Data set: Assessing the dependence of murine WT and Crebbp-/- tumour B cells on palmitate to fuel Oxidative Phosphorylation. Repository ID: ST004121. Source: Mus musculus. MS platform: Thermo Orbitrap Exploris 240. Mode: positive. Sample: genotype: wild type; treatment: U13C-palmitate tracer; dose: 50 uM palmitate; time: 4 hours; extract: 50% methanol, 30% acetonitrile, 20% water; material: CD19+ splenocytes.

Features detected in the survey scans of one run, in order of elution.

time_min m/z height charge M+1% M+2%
19.24 281.211 4.4e4 - - -
19.24 235.181 4.1e4 - - -
19.26 610.184 4.6e5 - - -
19.26 371.316 3.5e5 1 21 -
19.26 394.353 2.3e5 1 24 -
19.26 438.379 2.2e5 1 25 -
19.26 312.326 2.0e5 1 27 -
19.26 220.170 1.9e5 - - -
19.26 372.347 1.8e5 1 27 -
19.26 421.174 1.3e5 - - -
19.26 149.023 1.1e5 - - -
19.26 329.211 1.0e5 - - -
19.26 299.258 9.4e4 - - -
19.26 280.170 9.2e4 - - -
19.26 234.185 9.2e4 - - -
19.26 681.484 8.9e4 - - -
19.26 428.204 8.2e4 - - -
19.26 286.274 8.1e4 - - -
19.26 285.185 7.9e4 - - -
19.26 210.112 7.5e4 - - -
19.26 376.319 7.4e4 - - -
19.26 663.454 7.3e4 - - -
19.26 340.357 6.9e4 - - -
19.26 301.180 6.5e4 - - -
19.26 556.442 5.9e4 - - -
19.26 628.195 5.7e4 - - -
19.26 584.473 5.6e4 - - -
19.26 275.258 5.4e4 - - -
19.26 238.180 5.4e4 - - -
19.26 179.162 5.0e4 - - -
19.26 317.186 4.9e4 - - -
19.26 325.274 4.7e4 - - -
19.26 270.279 4.6e4 - - -
19.26 375.189 4.5e4 - - -
19.26 251.000 4.5e4 - - -
19.26 362.023 4.3e4 - - -
19.27 95.061 9.5e5 1 6 -
19.27 684.203 4.5e5 1 58 38
19.27 208.170 2.0e5 - - -
19.27 392.288 1.6e5 - - -
19.27 213.185 1.1e5 - - -
19.27 166.975 1.1e5 - - -
19.27 342.218 1.1e5 - - -
19.27 335.158 9.6e4 - - -
19.27 283.169 8.2e4 - - -
19.27 249.185 8.1e4 - - -
19.27 554.176 7.1e4 - - -
19.27 282.279 5.9e4 - - -
19.27 259.169 5.1e4 - - -
19.27 335.197 4.5e4 - - -
19.27 234.918 4.5e4 - - -
19.27 162.128 4.3e4 - - -
19.27 320.165 4.3e4 - - -
19.29 212.033 1.3e5 - - -
19.29 200.165 9.6e4 - - -
19.29 227.212 9.0e4 - - -
19.29 151.131 8.4e4 - - -
19.29 354.206 7.3e4 - - -
19.29 407.226 6.4e4 - - -
19.29 370.332 5.4e4 - - -
19.29 196.170 4.5e4 - - -
19.29 179.118 4.5e4 - - -
19.29 426.189 4.2e4 - - -
19.30 178.159 3.2e5 - - -
19.30 172.133 3.0e5 - - -
19.30 758.222 2.6e5 - - -
19.30 198.128 1.4e5 - - -
19.30 243.149 1.4e5 - - -
19.30 249.127 8.6e4 - - -
19.30 230.118 8.2e4 - - -
19.30 256.264 8.0e4 - - -
19.30 222.185 7.8e4 - - -
19.30 175.148 7.6e4 - - -
19.30 329.154 7.3e4 - - -
19.30 257.211 5.0e4 - - -
19.30 483.409 4.6e4 - - -
19.32 98.071 1.8e5 - - -
19.32 680.481 1.8e5 - - -
19.32 103.087 1.8e5 - - -
19.32 212.143 1.7e5 - - -
19.32 612.181 1.6e5 - - -
19.32 267.175 1.4e5 - - -
19.32 226.159 1.3e5 - - -
19.32 760.220 1.3e5 1 69 -
19.32 210.185 1.3e5 - - -
19.32 447.346 9.7e4 - - -
19.32 311.164 7.4e4 - - -
19.32 467.147 7.1e4 - - -
19.32 269.190 6.8e4 - - -
19.32 545.999 6.4e4 - - -
19.32 441.298 6.0e4 - - -
19.32 155.107 5.2e4 - - -
19.32 109.101 4.2e4 - - -
19.33 832.241 1.4e5 1 76 65
19.33 490.426 6.0e4 - - -
19.33 279.093 4.3e4 - - -
19.35 647.459 5.7e4 - - -
19.35 232.170 4.1e4 - - -
19.37 759.223 1.6e5 - - -
19.37 311.056 7.6e4 - - -
19.37 181.170 4.8e4 - - -
19.40 180.102 9.3e4 - - -
19.43 400.888 6.1e4 - - -
19.43 835.239 5.1e4 - - -
19.43 223.075 4.2e4 - - -
19.45 232.112 4.3e5 1 19 -
19.46 274.274 1.5e5 1 19 -
19.49 212.090 7.9e4 - - -
19.49 246.243 4.8e4 - - -
19.51 98.071 3.4e5 - - -
19.51 124.087 1.5e5 - - -
19.53 322.910 4.9e4 - - -
19.54 276.108 5.0e4 - - -
19.58 85.076 5.3e5 - - -
19.58 103.087 3.9e5 - - -
19.58 122.071 5.3e4 - - -
19.64 95.061 7.4e5 - - -
19.64 369.348 9.9e4 - - -
19.66 215.077 4.1e4 - - -
19.67 212.098 1.5e5 - - -
19.70 104.071 1.0e6 - - -
19.70 98.071 1.9e5 - - -
19.72 85.076 4.5e5 - - -
19.72 103.087 2.4e5 - - -
19.77 194.085 4.7e5 - - -
19.83 194.085 4.8e5 - - -
19.85 242.284 6.1e4 - - -
19.93 98.071 4.9e5 - - -
19.93 103.087 4.7e5 - - -
19.93 124.087 1.6e5 - - -
19.93 110.071 9.0e4 - - -
19.93 122.071 7.7e4 - - -
19.93 126.103 6.0e4 - - -
19.93 87.055 5.7e4 - - -
19.93 115.087 4.2e4 - - -
19.96 194.085 4.7e5 - - -
19.96 258.097 7.6e4 - - -
19.97 172.072 9.1e4 - - -
20.02 194.085 4.9e5 - - -
20.07 85.076 7.9e5 - - -
20.07 98.071 4.5e5 - - -
20.07 103.087 3.6e5 - - -
20.07 124.087 2.0e5 - - -
20.09 214.253 6.9e4 - - -
20.13 112.087 9.1e5 - - -
20.13 103.087 5.7e5 - - -
20.13 101.071 1.7e5 - - -
20.13 172.072 1.1e5 - - -
20.20 194.085 4.7e5 - - -
20.34 103.087 5.3e5 - - -
20.34 124.087 3.1e5 - - -
20.34 101.071 1.6e5 - - -
20.34 110.071 1.1e5 - - -
20.34 125.082 6.7e4 - - -
20.34 86.084 5.6e4 - - -
20.34 144.077 4.2e4 - - -
20.36 115.087 4.2e4 - - -
20.39 212.099 1.5e5 - - -
20.45 104.107 4.7e4 - - -
20.47 103.087 5.1e5 - - -
20.47 98.071 3.1e5 - - -
20.50 195.123 9.3e4 - - -
20.51 194.085 5.8e5 - - -
20.56 119.082 3.7e5 - - -
20.56 161.110 5.6e4 - - -
20.58 172.072 9.6e4 - - -
20.58 212.088 8.0e4 - - -
20.59 103.087 8.4e5 1 4 -
20.59 98.071 6.8e5 - - -
20.59 124.087 4.3e5 - - -
20.59 101.071 2.5e5 - - -
20.59 110.071 1.9e5 - - -
20.59 122.071 1.6e5 - - -
20.59 125.082 1.0e5 - - -
20.59 126.103 1.0e5 - - -
20.59 97.076 1.0e5 - - -
20.59 115.087 8.8e4 - - -
20.59 86.080 8.8e4 - - -
20.59 76.039 7.4e4 - - -
20.59 86.084 7.3e4 - - -
20.59 87.055 7.1e4 - - -
20.59 84.056 7.0e4 - - -
20.59 140.082 6.6e4 - - -
20.59 144.077 5.6e4 - - -
20.59 137.082 5.6e4 - - -
20.59 101.035 4.7e4 - - -
20.69 194.085 5.4e5 - - -
20.69 103.087 4.9e5 - - -
20.69 98.071 4.3e5 - - -
20.69 124.087 2.0e5 - - -
20.69 101.071 1.8e5 - - -
20.69 110.071 1.0e5 - - -
20.69 86.084 6.0e4 - - -
20.69 146.084 4.4e4 - - -
20.75 85.076 9.6e5 - - -
20.78 195.123 7.0e4 - - -
20.83 212.090 8.9e4 - - -
20.83 161.111 5.1e4 - - -
20.85 85.076 7.1e5 - - -
20.85 103.087 3.5e5 - - -
20.85 195.123 6.6e4 - - -
20.91 151.123 2.1e5 - - -
20.91 212.089 7.6e4 - - -
20.92 137.107 4.8e5 1 10 -
20.92 195.123 8.7e4 - - -
20.96 212.089 9.8e4 - - -
21.00 194.085 6.0e5 - - -
21.00 98.071 4.4e5 - - -
21.00 124.087 2.0e5 - - -
21.05 219.174 2.3e5 - - -
21.05 212.089 8.8e4 - - -
21.05 146.084 4.3e4 - - -
21.10 103.087 6.5e5 - - -
21.10 101.071 2.1e5 - - -
21.10 119.082 2.0e5 - - -
21.10 122.071 1.3e5 - - -
21.10 125.082 9.3e4 - - -
21.10 172.072 9.1e4 - - -
21.10 86.084 5.4e4 - - -
21.10 84.056 4.6e4 - - -
21.13 98.071 6.1e5 - - -
21.13 110.071 1.3e5 - - -
21.13 126.103 9.0e4 - - -
21.13 115.087 5.9e4 - - -
21.13 76.039 5.3e4 - - -
21.13 137.082 4.7e4 - - -
21.14 212.099 2.2e5 - - -
21.14 298.347 1.0e5 - - -
21.14 171.116 6.0e4 - - -
21.14 104.107 4.4e4 - - -
21.16 140.082 6.3e4 - - -
21.19 212.089 1.1e5 - - -
21.21 194.085 6.3e5 - - -
21.21 195.123 8.2e4 - - -
21.22 316.304 2.7e5 - - -
21.24 175.133 4.1e4 - - -
21.27 195.123 7.3e4 - - -
21.29 98.071 6.5e5 - - -
21.29 103.087 6.1e5 - - -
21.29 124.087 2.8e5 - - -
21.33 194.085 5.9e5 - - -
21.41 195.123 8.6e4 - - -
21.46 112.087 9.0e5 - - -
21.48 85.076 7.4e5 - - -
21.48 103.087 3.6e5 - - -
21.48 98.071 3.0e5 - - -
21.49 194.085 5.9e5 - - -
21.51 212.089 1.1e5 - - -
21.57 195.123 6.7e4 - - -
21.59 212.089 1.1e5 - - -
21.59 100.074 5.3e4 - - -
21.64 103.087 6.7e5 - - -
21.64 98.071 4.1e5 - - -
21.64 124.087 2.1e5 - - -
21.64 101.071 1.6e5 - - -
21.64 110.071 7.1e4 - - -
21.64 195.123 6.9e4 - - -
21.65 194.085 6.2e5 - - -
21.67 122.071 6.4e4 - - -
21.78 212.089 9.8e4 - - -
21.79 194.085 6.6e5 - - -
21.79 195.123 8.6e4 - - -
21.79 100.078 4.5e4 - - -
21.84 85.076 5.7e5 - - -
21.84 103.087 3.1e5 - - -
21.84 98.071 2.9e5 - - -
21.84 124.087 1.2e5 - - -
21.84 122.071 5.7e4 - - -
21.87 212.089 1.1e5 - - -
21.87 195.123 8.6e4 - - -
21.90 194.085 6.4e5 - - -
21.92 171.116 6.7e4 - - -
21.97 195.123 8.1e4 - - -
22.01 103.087 9.1e5 - - -
22.01 124.087 4.2e5 - - -
22.01 101.071 3.1e5 - - -
22.01 87.055 9.7e4 - - -
22.01 97.076 5.7e4 - - -
22.05 194.085 7.0e5 - - -
22.05 212.099 2.5e5 - - -
22.09 85.076 2.8e5 - - -
22.09 103.087 2.1e5 - - -
22.09 212.101 1.4e5 - - -
22.14 215.094 6.7e4 - - -
22.16 85.076 5.6e5 - - -
22.16 212.089 1.2e5 - - -
22.20 194.085 7.5e5 - - -
22.23 103.087 9.0e5 - - -
22.23 98.071 7.4e5 - - -
22.23 124.087 3.0e5 - - -
22.23 212.089 1.6e5 - - -
22.23 126.103 1.0e5 - - -
22.23 142.098 4.2e4 - - -
22.25 122.071 1.2e5 - - -
22.25 110.071 1.2e5 - - -
22.25 86.080 7.0e4 - - -
22.27 212.102 1.5e5 - - -
22.28 119.082 4.0e5 - - -
22.28 101.071 2.3e5 - - -
22.28 97.076 7.6e4 - - -
22.28 115.087 6.8e4 - - -
22.28 144.077 5.7e4 - - -
22.31 195.123 7.2e4 - - -
22.33 194.085 7.2e5 - - -
22.39 195.123 8.2e4 - - -
22.52 85.076 7.5e5 - - -
22.52 103.087 4.2e5 - - -
22.52 98.071 3.1e5 - - -
22.57 194.085 7.2e5 - - -
22.58 122.097 5.8e5 - - -
22.63 195.123 7.5e4 - - -
22.65 98.071 9.1e5 - - -
22.65 103.087 7.8e5 - - -
22.65 124.087 3.5e5 - - -
22.65 101.071 1.5e5 - - -
22.65 122.071 7.9e4 - - -
22.65 110.071 6.5e4 - - -
22.68 97.076 5.2e4 - - -
22.69 212.089 1.5e5 - - -
22.74 194.085 7.9e5 - - -
22.77 195.123 9.4e4 - - -
22.80 194.085 7.3e5 - - -
22.84 212.105 5.8e4 - - -
22.87 98.071 2.1e5 - - -
22.92 212.099 2.8e5 - - -
